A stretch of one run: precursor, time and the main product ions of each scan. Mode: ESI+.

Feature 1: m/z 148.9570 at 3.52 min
79.996 (1), 97.989 (2), 105.020 (1), 105.915 (1), 108.024 (1), 120.975 (22), 133.015 (2), 139.913 (2), 148.957 (100)

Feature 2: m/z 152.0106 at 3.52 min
90.993 (26), 93.009 (21), 105.020 (29), 109.969 (25), 111.033 (22), 113.985 (82), 121.009 (36), 122.987 (32), 123.037 (56), 124.000 (27), 127.998 (26), 129.006 (58), 135.032 (100), 137.982 (24), 138.005 (55), 138.955 (25), 148.911 (24), 150.004 (32)

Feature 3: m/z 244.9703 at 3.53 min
98.018 (5), 118.034 (7), 120.027 (23), 129.044 (3), 154.010 (5), 158.960 (4), 172.033 (3), 176.985 (3), 181.016 (3), 184.015 (4), 188.810 (3), 200.020 (4), 217.036 (8), 220.903 (4), 231.999 (3), 233.028 (4), 234.985 (4), 244.969 (100)

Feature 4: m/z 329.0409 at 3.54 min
93.987 (5), 120.029 (5), 148.010 (100), 149.012 (10), 182.019 (4), 208.005 (77), 209.009 (18), 329.040 (96)

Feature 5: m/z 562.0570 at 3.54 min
120.026 (17), 130.008 (79), 197.043 (19), 217.040 (19), 218.002 (17), 221.068 (19), 245.001 (79), 246.003 (16), 249.049 (97), 250.055 (24), 255.987 (19), 256.994 (48), 295.038 (29), 312.055 (20), 342.028 (18), 344.034 (46), 430.982 (100), 431.985 (27)

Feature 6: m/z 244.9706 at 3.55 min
91.013 (14), 98.017 (7), 120.027 (16), 136.989 (7), 154.008 (9), 154.999 (6), 172.037 (6), 190.090 (8), 198.063 (6), 201.976 (7), 208.089 (7), 208.889 (8), 214.984 (8), 216.907 (6), 217.025 (8), 227.002 (9), 234.013 (10), 244.969 (100)

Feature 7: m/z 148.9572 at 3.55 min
106.857 (8), 120.977 (8), 148.956 (100)

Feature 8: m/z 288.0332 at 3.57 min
91.012 (7), 116.018 (16), 118.038 (6), 127.997 (10), 129.008 (10), 130.013 (9), 131.027 (16), 186.009 (69), 186.976 (7), 200.019 (16), 201.021 (8), 214.040 (8), 223.056 (8), 242.048 (100), 243.049 (24), 244.960 (7), 251.044 (7), 275.031 (7)

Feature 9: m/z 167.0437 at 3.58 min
84.924 (18), 94.023 (17), 102.925 (37), 120.026 (17), 125.930 (10), 125.952 (9), 133.027 (11), 136.040 (12), 139.061 (16), 141.042 (8), 143.933 (9), 143.965 (6), 150.954 (6), 161.941 (18), 167.044 (100)

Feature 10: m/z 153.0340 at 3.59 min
80.015 (4), 97.949 (5), 99.014 (4), 110.024 (10), 121.032 (5), 123.040 (19), 128.963 (6), 131.914 (4), 132.998 (8), 135.037 (16), 138.947 (3), 143.000 (6), 153.034 (100)

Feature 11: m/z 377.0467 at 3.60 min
85.026 (10), 118.032 (10), 120.027 (100), 121.028 (17), 148.010 (35), 166.012 (72), 173.991 (9), 184.051 (18), 191.993 (28), 192.993 (10), 229.054 (35), 233.036 (8), 243.989 (9), 287.027 (45), 288.019 (9), 289.036 (8), 315.005 (24), 330.975 (10)

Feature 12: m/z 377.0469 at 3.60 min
84.007 (5), 118.032 (9), 120.027 (62), 121.029 (5), 148.011 (35), 166.013 (100), 184.053 (22), 191.993 (9), 211.055 (6), 229.054 (18), 230.062 (10), 255.980 (5), 287.025 (35), 287.056 (7), 288.026 (8), 315.005 (28), 355.994 (10), 364.988 (6)

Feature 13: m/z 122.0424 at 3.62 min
80.997 (8), 105.023 (100), 106.029 (9), 120.011 (7)

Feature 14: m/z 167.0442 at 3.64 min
84.920 (12), 87.007 (6), 102.926 (10), 104.983 (7), 121.023 (14), 122.033 (7), 123.007 (7), 124.032 (8), 125.013 (6), 125.930 (7), 131.960 (9), 137.046 (12), 139.024 (9), 139.067 (14), 149.041 (16), 153.994 (10), 161.933 (8), 167.046 (100)

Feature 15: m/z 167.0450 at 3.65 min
83.019 (14), 84.921 (49), 85.925 (9), 95.045 (12), 97.035 (8), 102.925 (9), 120.026 (33), 120.927 (10), 120.986 (10), 123.035 (10), 124.032 (20), 125.024 (12), 130.991 (13), 137.046 (20), 139.061 (39), 143.990 (12), 161.934 (11), 167.043 (100)

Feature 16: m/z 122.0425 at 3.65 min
79.018 (11), 95.008 (12), 97.953 (12), 105.023 (100), 122.039 (15)

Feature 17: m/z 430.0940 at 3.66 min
84.009 (4), 96.001 (11), 98.015 (5), 108.981 (5), 125.999 (23), 126.979 (5), 137.994 (100), 138.996 (10), 144.002 (40), 165.010 (4), 167.993 (38), 169.006 (4), 185.994 (43), 203.997 (7), 224.145 (4)

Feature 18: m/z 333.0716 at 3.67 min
86.062 (10), 119.020 (6), 144.009 (4), 174.051 (41), 175.062 (8), 220.037 (100), 221.041 (12), 232.059 (4), 316.955 (7), 330.971 (6)

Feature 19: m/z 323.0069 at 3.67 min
84.923 (14), 111.069 (7), 131.028 (24), 154.871 (15), 170.027 (7), 200.974 (8), 204.046 (9), 243.996 (7), 248.038 (15), 249.050 (7), 276.019 (84), 276.793 (9), 276.986 (9), 294.008 (8), 304.931 (7), 316.968 (16), 317.972 (14), 323.006 (100)

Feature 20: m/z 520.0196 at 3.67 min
86.058 (7), 136.014 (6), 146.979 (4), 249.053 (10), 265.007 (3), 272.986 (3), 285.001 (4), 295.045 (4), 318.955 (5), 325.959 (3), 357.987 (3), 384.072 (3), 459.956 (3), 463.502 (40), 464.007 (17), 464.503 (6), 485.535 (4), 520.020 (100)

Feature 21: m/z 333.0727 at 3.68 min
86.057 (6), 120.028 (7), 174.053 (27), 220.038 (100), 221.042 (12), 234.047 (7), 253.903 (5), 279.112 (6)

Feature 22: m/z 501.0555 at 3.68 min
91.015 (12), 118.996 (8), 120.028 (8), 130.005 (7), 136.015 (100), 137.018 (9), 155.011 (13), 217.034 (18), 229.054 (25), 230.021 (10), 255.044 (6), 261.012 (7), 302.991 (8), 349.968 (6), 383.065 (42), 399.025 (11), 452.443 (8), 499.046 (6)

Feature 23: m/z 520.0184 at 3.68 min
110.045 (6), 120.026 (6), 136.014 (11), 200.024 (6), 228.041 (8), 229.066 (6), 249.056 (10), 303.000 (6), 304.984 (6), 324.964 (7), 357.981 (6), 389.394 (6), 407.500 (7), 414.501 (8), 463.499 (27), 463.996 (20), 464.490 (9), 520.019 (100)

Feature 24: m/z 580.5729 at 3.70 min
101.026 (6), 120.028 (8), 136.016 (5), 165.035 (5), 179.078 (13), 199.019 (10), 207.059 (28), 216.992 (5), 217.037 (7), 227.004 (11), 235.043 (100), 236.044 (8), 250.004 (5), 276.047 (5), 336.089 (6), 342.037 (7), 344.033 (23), 368.027 (5)

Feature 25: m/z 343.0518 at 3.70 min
120.027 (6), 130.011 (10), 148.012 (33), 156.009 (8), 162.021 (33), 183.010 (9), 193.991 (10), 195.022 (7), 208.006 (100), 209.013 (23), 222.029 (7), 229.055 (22), 243.030 (6), 272.918 (8), 285.009 (7), 326.869 (8), 340.990 (12), 343.051 (33)

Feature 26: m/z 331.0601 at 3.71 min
98.940 (100), 127.060 (11), 128.053 (13), 130.008 (15), 132.018 (9), 142.005 (13), 144.018 (18), 145.998 (43), 159.021 (41), 176.903 (13), 187.988 (63), 188.994 (19), 205.010 (78), 220.033 (13), 262.998 (9), 285.076 (24), 310.025 (10), 329.049 (15)

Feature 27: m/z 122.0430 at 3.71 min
79.018 (20), 93.029 (10), 103.961 (6), 105.024 (100), 106.031 (26), 113.912 (9), 122.044 (51)

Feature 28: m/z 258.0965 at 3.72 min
81.032 (7), 86.058 (42), 107.006 (7), 127.055 (28), 130.012 (5), 132.044 (100), 133.046 (15), 136.017 (8), 144.981 (5), 155.998 (5), 182.049 (5), 197.035 (5), 212.033 (5), 212.109 (12), 223.088 (6), 233.012 (6), 234.012 (7), 243.011 (5)

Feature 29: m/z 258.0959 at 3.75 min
86.058 (59), 127.056 (17), 132.044 (100), 133.048 (8), 212.109 (4), 258.092 (5)

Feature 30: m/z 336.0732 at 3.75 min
118.997 (7), 122.991 (13), 136.017 (100), 146.982 (5), 154.972 (5), 155.077 (10), 164.985 (27), 182.002 (97), 183.005 (8)

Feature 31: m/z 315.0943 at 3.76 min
87.017 (23), 88.000 (28), 109.053 (4), 113.009 (5), 133.003 (100), 183.094 (28), 183.998 (16), 200.115 (12), 298.075 (54), 299.077 (15), 315.094 (4)

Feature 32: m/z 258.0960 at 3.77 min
86.058 (56), 127.057 (36), 132.043 (100), 133.045 (4), 136.015 (4), 197.043 (7), 212.111 (8), 219.015 (5)

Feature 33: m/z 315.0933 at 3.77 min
81.036 (7), 87.016 (42), 87.999 (19), 95.042 (10), 97.056 (6), 109.054 (6), 113.078 (5), 115.986 (19), 133.003 (100), 134.005 (5), 170.982 (5), 183.097 (41), 183.996 (14), 200.116 (13), 211.061 (5), 298.074 (75), 299.074 (22), 300.079 (6)

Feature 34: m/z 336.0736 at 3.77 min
118.996 (11), 122.991 (15), 136.016 (80), 137.020 (7), 146.976 (12), 155.073 (8), 164.983 (36), 165.985 (6), 182.003 (100), 183.003 (15), 320.048 (10), 330.974 (5)

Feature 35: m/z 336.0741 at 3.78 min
85.081 (13), 97.057 (13), 102.011 (14), 136.017 (71), 146.979 (22), 164.985 (36), 169.057 (17), 182.005 (100), 183.005 (22), 229.058 (13), 233.041 (14), 244.028 (25), 289.087 (13), 302.998 (13), 303.055 (20), 316.845 (13), 320.997 (14), 330.975 (19)

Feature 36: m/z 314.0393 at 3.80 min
120.032 (6), 133.001 (6), 140.008 (5), 168.014 (10), 170.072 (8), 183.097 (9), 187.989 (25), 216.005 (5), 228.948 (7), 230.027 (7), 256.920 (6), 270.061 (6), 271.968 (6), 273.929 (5), 298.077 (9), 298.966 (5), 306.939 (5), 314.040 (100)

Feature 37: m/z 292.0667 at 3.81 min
120.028 (72), 121.032 (6), 127.057 (9), 166.015 (100), 167.018 (10)

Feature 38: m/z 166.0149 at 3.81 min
84.916 (46), 91.015 (24), 112.057 (31), 120.028 (100), 120.978 (34), 121.049 (22), 122.033 (95), 123.037 (45), 130.967 (28), 130.985 (27), 134.024 (19), 135.031 (20), 137.051 (27), 139.067 (40), 143.935 (38), 148.994 (28), 152.026 (23), 166.016 (82)

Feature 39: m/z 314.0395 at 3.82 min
107.996 (7), 137.049 (13), 144.016 (7), 158.939 (6), 164.997 (7), 175.928 (7), 183.028 (12), 183.098 (8), 183.948 (7), 184.032 (10), 197.010 (10), 225.019 (7), 256.156 (7), 266.098 (7), 267.977 (15), 270.970 (10), 311.954 (9), 314.039 (100)

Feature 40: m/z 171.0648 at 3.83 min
81.032 (25), 83.049 (34), 84.053 (8), 95.044 (21), 97.023 (22), 103.968 (14), 107.038 (33), 111.034 (8), 111.887 (11), 115.023 (9), 135.060 (62), 143.060 (11), 147.957 (9), 149.945 (17), 153.064 (100), 154.060 (11), 155.980 (12), 160.023 (10)

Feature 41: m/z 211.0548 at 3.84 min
86.058 (12), 87.063 (1), 97.948 (1), 98.017 (4), 110.026 (1), 114.042 (2), 127.030 (1), 134.017 (1), 135.059 (1), 138.067 (4), 152.999 (1), 154.009 (4), 155.091 (1), 166.050 (1), 178.852 (1), 183.071 (6), 194.034 (1), 211.054 (100)

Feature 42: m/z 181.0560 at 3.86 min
82.028 (12), 104.987 (12), 106.891 (10), 127.072 (10), 131.918 (16), 135.031 (11), 137.057 (8), 137.989 (15), 138.070 (12), 139.005 (10), 152.028 (24), 153.072 (57), 154.078 (8), 155.045 (12), 159.994 (11), 163.004 (12), 164.005 (20), 181.058 (100)

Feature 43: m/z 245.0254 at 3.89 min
98.016 (18), 120.033 (29), 137.012 (9), 143.012 (15), 144.025 (11), 154.008 (27), 156.015 (8), 162.929 (12), 183.032 (8), 183.997 (7), 190.028 (11), 197.043 (6), 198.040 (15), 199.046 (6), 217.040 (16), 229.008 (9), 235.020 (9), 245.026 (100)

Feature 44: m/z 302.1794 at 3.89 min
84.926 (5), 90.937 (7), 99.944 (4), 102.043 (4), 116.015 (5), 143.004 (4), 152.941 (6), 181.974 (4), 183.993 (7), 191.098 (4), 226.896 (4), 245.002 (4), 273.030 (5), 273.091 (5), 274.966 (5), 278.009 (5), 285.016 (4), 302.178 (100)

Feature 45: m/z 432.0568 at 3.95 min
87.006 (5), 91.017 (5), 107.040 (18), 110.998 (5), 119.035 (100), 120.037 (14), 128.997 (7), 135.023 (43), 147.003 (7), 244.984 (4), 281.018 (21), 415.037 (12)

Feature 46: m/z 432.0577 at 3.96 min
84.990 (7), 107.039 (12), 117.020 (6), 119.034 (100), 120.037 (9), 129.003 (7), 135.022 (48), 136.027 (4), 147.003 (8), 191.990 (5), 203.026 (4), 214.924 (4), 281.030 (7), 415.035 (15)

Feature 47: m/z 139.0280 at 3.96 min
94.012 (3), 98.940 (5), 109.028 (18), 111.051 (3), 113.916 (5), 119.995 (2), 121.024 (19), 122.027 (3), 139.028 (100)

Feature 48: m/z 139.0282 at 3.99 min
94.019 (3), 95.045 (7), 96.024 (4), 108.022 (7), 109.029 (13), 111.046 (3), 121.021 (17), 122.029 (3), 139.027 (100)

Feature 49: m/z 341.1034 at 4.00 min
83.050 (8), 87.018 (27), 88.002 (78), 95.047 (9), 97.058 (6), 107.042 (6), 115.987 (14), 121.048 (6), 133.005 (100), 135.059 (9), 191.096 (16), 209.103 (14), 226.120 (6), 296.092 (14), 297.101 (12), 324.081 (27), 325.094 (6), 341.098 (9)

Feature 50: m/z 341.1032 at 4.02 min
81.035 (8), 83.048 (5), 87.018 (20), 88.002 (56), 121.051 (4), 133.005 (100), 134.008 (7), 135.058 (4), 191.099 (8), 209.103 (8), 296.100 (14), 324.083 (35), 325.083 (4)

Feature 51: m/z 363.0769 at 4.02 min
82.030 (4), 84.916 (4), 138.009 (4), 144.027 (5), 154.977 (22), 155.016 (4), 162.987 (3), 171.998 (4), 182.005 (9), 192.083 (3), 226.867 (3), 233.124 (3), 237.823 (3), 300.042 (4), 316.970 (8), 324.044 (4), 346.058 (13), 363.078 (100)

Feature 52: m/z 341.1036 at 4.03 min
83.048 (6), 87.019 (15), 88.001 (48), 89.004 (5), 115.987 (4), 121.052 (10), 130.013 (5), 133.006 (100), 191.106 (5), 209.104 (13), 296.105 (11), 324.084 (21), 325.095 (6)

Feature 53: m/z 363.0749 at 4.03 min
116.021 (7), 154.976 (13), 155.985 (6), 182.987 (6), 183.077 (7), 194.942 (7), 207.986 (9), 214.998 (6), 237.985 (7), 273.007 (12), 295.995 (9), 298.966 (8), 314.044 (7), 314.960 (8), 320.890 (7), 339.847 (6), 346.061 (8), 363.079 (100)

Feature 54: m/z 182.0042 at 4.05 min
90.909 (8), 99.017 (8), 112.023 (10), 123.995 (14), 134.004 (16), 136.041 (9), 138.991 (15), 139.979 (11), 140.015 (17), 141.896 (13), 150.017 (9), 153.073 (23), 155.056 (38), 159.903 (30), 165.033 (31), 168.984 (24), 169.092 (9), 182.004 (100)

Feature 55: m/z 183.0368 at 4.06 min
86.062 (27), 112.012 (13), 115.945 (15), 123.042 (13), 127.070 (25), 139.003 (15), 141.115 (13), 145.996 (12), 147.026 (12), 155.058 (30), 155.998 (12), 157.068 (20), 159.972 (27), 164.000 (42), 165.036 (47), 171.990 (11), 178.984 (12), 183.037 (100)

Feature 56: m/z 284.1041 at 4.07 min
83.050 (7), 86.061 (60), 105.025 (6), 110.025 (8), 128.054 (6), 132.049 (100), 133.049 (11), 135.062 (24), 160.017 (11), 162.019 (5), 181.048 (5), 183.184 (8), 186.936 (5), 208.000 (5), 219.109 (7), 238.119 (14), 250.021 (7), 265.004 (6)

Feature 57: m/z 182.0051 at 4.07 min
113.022 (8), 122.025 (9), 123.041 (8), 133.020 (8), 146.991 (7), 153.046 (9), 153.075 (45), 155.052 (18), 155.964 (9), 159.033 (10), 159.901 (11), 159.968 (12), 161.006 (7), 163.018 (13), 164.006 (10), 164.992 (8), 168.990 (7), 182.005 (100)

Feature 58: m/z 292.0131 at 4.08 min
91.015 (20), 117.015 (7), 137.024 (6), 141.010 (7), 142.007 (6), 143.016 (20), 143.979 (6), 144.020 (19), 145.024 (7), 156.015 (6), 167.005 (6), 168.005 (10), 201.000 (6), 203.993 (9), 245.008 (8), 246.026 (21), 248.029 (6), 292.013 (100)

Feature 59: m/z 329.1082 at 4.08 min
76.897 (9), 87.016 (22), 88.002 (12), 109.059 (12), 113.090 (9), 115.983 (10), 116.022 (8), 133.006 (100), 147.017 (10), 171.953 (10), 184.025 (8), 197.113 (31), 212.037 (8), 214.125 (17), 268.023 (10), 288.984 (11), 312.091 (66), 313.100 (9)

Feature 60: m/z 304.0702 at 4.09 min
102.009 (5), 104.010 (46), 106.004 (8), 132.976 (16), 149.996 (100), 150.995 (5), 151.993 (5), 152.157 (5), 256.088 (4), 258.079 (8), 284.947 (4)

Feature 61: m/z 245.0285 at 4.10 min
98.020 (7), 119.037 (9), 119.944 (7), 120.031 (23), 124.036 (13), 141.040 (11), 147.018 (6), 151.003 (8), 154.012 (29), 172.065 (12), 188.932 (8), 197.008 (7), 202.939 (8), 221.014 (9), 222.995 (12), 233.975 (15), 234.019 (8), 245.025 (100)

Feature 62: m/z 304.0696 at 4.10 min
95.045 (4), 104.009 (42), 132.977 (19), 149.996 (100), 155.081 (10), 256.088 (19), 258.080 (5)

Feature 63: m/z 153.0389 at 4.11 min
81.000 (6), 109.961 (9), 111.921 (7), 122.034 (7), 123.043 (40), 123.997 (12), 135.039 (32), 141.004 (10), 143.986 (10), 146.994 (12), 153.039 (100)

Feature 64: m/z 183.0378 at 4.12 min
86.060 (32), 87.020 (20), 95.045 (18), 98.060 (23), 110.023 (24), 111.050 (26), 112.064 (18), 127.073 (28), 140.050 (26), 148.967 (20), 155.054 (100), 156.945 (34), 159.906 (47), 160.998 (28), 163.995 (31), 165.055 (22), 168.988 (33), 183.034 (61)

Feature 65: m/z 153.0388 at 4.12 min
96.038 (6), 107.012 (3), 110.015 (3), 119.981 (7), 123.039 (39), 124.048 (7), 128.964 (7), 133.958 (7), 135.036 (33), 136.874 (4), 153.040 (100)

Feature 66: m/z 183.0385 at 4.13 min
86.064 (13), 87.017 (13), 93.006 (12), 98.943 (13), 99.907 (13), 107.040 (18), 122.032 (15), 123.049 (17), 128.073 (12), 132.013 (19), 146.926 (16), 147.025 (17), 155.054 (45), 159.995 (12), 161.993 (12), 165.037 (12), 168.986 (46), 183.037 (100)

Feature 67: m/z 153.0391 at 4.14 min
110.015 (9), 111.010 (6), 122.039 (6), 123.044 (18), 135.035 (61), 153.038 (100)

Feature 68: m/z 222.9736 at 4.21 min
118.954 (10), 133.034 (6), 148.965 (8), 168.964 (17), 185.958 (6), 189.975 (6), 190.927 (25), 191.925 (11), 194.002 (6), 196.895 (13), 198.874 (10), 206.950 (39), 208.900 (7), 208.927 (83), 209.927 (7), 212.921 (7), 214.898 (6), 222.974 (100)

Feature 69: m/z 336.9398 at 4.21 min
86.060 (5), 93.030 (3), 100.024 (3), 129.996 (5), 143.060 (3), 171.043 (3), 184.903 (3), 184.956 (3), 209.052 (3), 211.065 (5), 250.051 (3), 266.891 (6), 282.918 (4), 298.944 (4), 322.008 (3), 330.981 (6), 331.945 (3), 336.941 (100)

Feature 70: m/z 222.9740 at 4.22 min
81.037 (3), 114.960 (3), 151.959 (3), 168.973 (4), 170.943 (6), 178.895 (3), 190.924 (14), 191.926 (8), 194.918 (4), 196.897 (6), 199.924 (4), 206.950 (24), 207.948 (13), 208.925 (26), 209.926 (4), 210.924 (6), 214.901 (3), 222.974 (100)

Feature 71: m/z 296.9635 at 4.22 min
204.932 (14), 208.929 (52), 222.938 (24), 224.952 (99), 225.950 (16), 226.934 (38), 228.908 (22), 230.889 (9), 246.900 (10), 249.895 (10), 264.910 (23), 266.892 (96), 267.888 (11), 268.888 (14), 280.937 (46), 282.917 (100), 283.918 (17), 284.913 (16)

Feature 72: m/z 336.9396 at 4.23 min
84.927 (3), 136.021 (3), 144.064 (5), 147.043 (3), 201.974 (3), 226.944 (3), 226.980 (2), 227.950 (4), 236.023 (2), 244.032 (5), 245.060 (3), 249.035 (2), 298.944 (6), 317.115 (2), 324.049 (3), 327.957 (2), 330.981 (3), 336.941 (100)

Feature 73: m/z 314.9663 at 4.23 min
190.923 (7), 206.946 (17), 208.926 (24), 222.973 (74), 223.975 (24), 224.951 (100), 225.954 (31), 226.932 (27), 282.918 (13), 283.914 (9), 298.942 (35), 299.946 (11), 300.947 (5)

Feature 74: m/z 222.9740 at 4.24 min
132.869 (6), 150.966 (12), 159.903 (6), 162.902 (11), 163.057 (7), 168.960 (11), 176.916 (8), 177.912 (5), 178.898 (6), 189.947 (5), 190.924 (10), 191.925 (6), 194.916 (7), 198.874 (11), 206.950 (14), 207.957 (8), 208.928 (60), 222.975 (100)

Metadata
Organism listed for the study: Escherichia coli
Mass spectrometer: maXis 4G
This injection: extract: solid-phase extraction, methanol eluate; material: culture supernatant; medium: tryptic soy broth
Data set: AMG Bloom Attack
MassIVE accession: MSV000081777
